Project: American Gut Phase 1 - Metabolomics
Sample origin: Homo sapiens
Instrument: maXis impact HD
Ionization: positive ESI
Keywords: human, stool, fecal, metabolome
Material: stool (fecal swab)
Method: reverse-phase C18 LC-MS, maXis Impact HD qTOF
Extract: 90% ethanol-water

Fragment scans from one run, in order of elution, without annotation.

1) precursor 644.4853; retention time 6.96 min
89.0588 4
133.0855 5
177.1109 2
255.2313 100
256.2347 19
257.2382 2
298.2553 6
299.2587 2
399.3036 1
409.2884 2
427.2993 1
625.4539 11
626.4557 4
642.4796 40
644.4855 3

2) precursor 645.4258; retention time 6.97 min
89.0589 4
133.0852 5
177.1115 1
255.2313 100
256.2343 21
257.2371 2
298.2557 11
299.2581 3
399.3028 2
409.2876 3
427.2993 2
625.4521 11
626.4565 4
627.4575 1
642.4795 38
643.4833 17
645.4255 7

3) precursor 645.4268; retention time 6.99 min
89.0590 5
133.0860 3
177.1111 1
226.2520 1
255.2312 100
256.2345 21
257.2360 2
298.2560 7
299.2582 2
399.3025 2
409.2882 3
419.2241 2
427.2995 1
508.3592 1
526.3682 1
625.4507 10
626.4554 5
627.4550 1
642.4789 38
643.4821 18
645.4244 9

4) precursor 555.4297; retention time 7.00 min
89.0593 3
133.0853 3
255.2315 100
256.2344 16
257.2379 2
537.4001 14
538.4044 5
555.4296 6

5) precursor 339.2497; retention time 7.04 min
76.0382 15
81.0728 9
84.0425 8
86.0945 17
95.0844 6
101.0713 6
102.0568 13
103.0589 5
111.0808 9
141.1629 9
149.1279 6
165.1628 6
197.9856 7
222.1906 6
223.2035 7
247.2414 5
265.2469 6
267.7389 7
268.3050 6
286.1697 7
312.2695 13
322.3016 5
324.1640 4
339.2539 100

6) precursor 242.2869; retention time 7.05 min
85.0979 3
95.0865 1
97.0655 1
99.1182 3
205.1331 1
205.1995 1
242.2846 100

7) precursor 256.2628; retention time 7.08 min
88.0751 4
95.0834 1
97.0669 1
102.0885 3
111.0842 1
130.1169 1
133.0862 1
146.9655 1
202.1644 1
211.2077 1
219.1840 1
238.1780 1
240.2681 1
254.0848 1
256.2638 100

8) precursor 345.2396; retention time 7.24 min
99.0418 4
102.0544 15
109.0984 5
123.1134 8
161.1069 6
167.1443 5
175.1429 6
179.1338 5
199.1029 5
227.1983 5
240.1809 6
286.0115 8
335.2301 7
338.2875 4
345.2404 100

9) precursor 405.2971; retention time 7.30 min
83.0821 2
93.0675 3
116.0693 2
166.0706 1
182.0027 2
191.1735 2
209.1858 2
216.0051 2
255.2224 3
265.1473 2
281.2432 3
283.2035 2
283.2651 2
284.2360 1
299.9274 2
308.3067 4
328.2505 1
329.2629 1
345.2755 2
403.3541 2
405.2992 100

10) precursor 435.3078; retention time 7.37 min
83.0823 11
85.1028 5
89.0561 9
97.0956 9
98.0947 6
98.9832 7
125.1316 5
133.0791 5
135.1131 7
150.0877 5
162.1153 5
166.1713 5
167.1049 6
168.0479 5
179.1076 5
193.1071 7
217.1277 9
235.2362 5
269.2469 11
283.2608 7
320.3145 6
355.2741 6
356.2805 7
375.2869 12
377.2663 16
433.2911 12
433.3772 12
435.3093 100

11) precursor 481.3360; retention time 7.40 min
81.0690 2
84.0738 2
89.0601 17
95.0864 2
96.0884 4
133.0859 17
151.1556 2
177.1104 14
178.1233 3
181.0990 2
182.1321 3
195.1639 3
199.1241 2
221.1324 3
227.1990 3
239.2393 4
265.1633 3
283.2253 3
283.2631 100
284.2637 21
285.2693 2
305.0221 2
309.1910 3
327.2905 2
362.7184 2
375.1932 2
479.2647 2
479.3349 28

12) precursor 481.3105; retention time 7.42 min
83.0854 6
85.0993 3
89.0608 16
110.1067 3
119.0849 4
133.0869 13
146.0985 5
155.0981 8
175.1031 5
177.1104 13
191.1356 3
208.0644 3
210.1146 3
221.1357 10
227.1853 3
238.1842 3
265.1638 8
283.1742 4
283.2631 83
284.2678 15
352.1801 3
384.7815 3
408.6649 4
413.7437 3
425.4129 3
465.3634 4
479.3260 10
481.3061 100
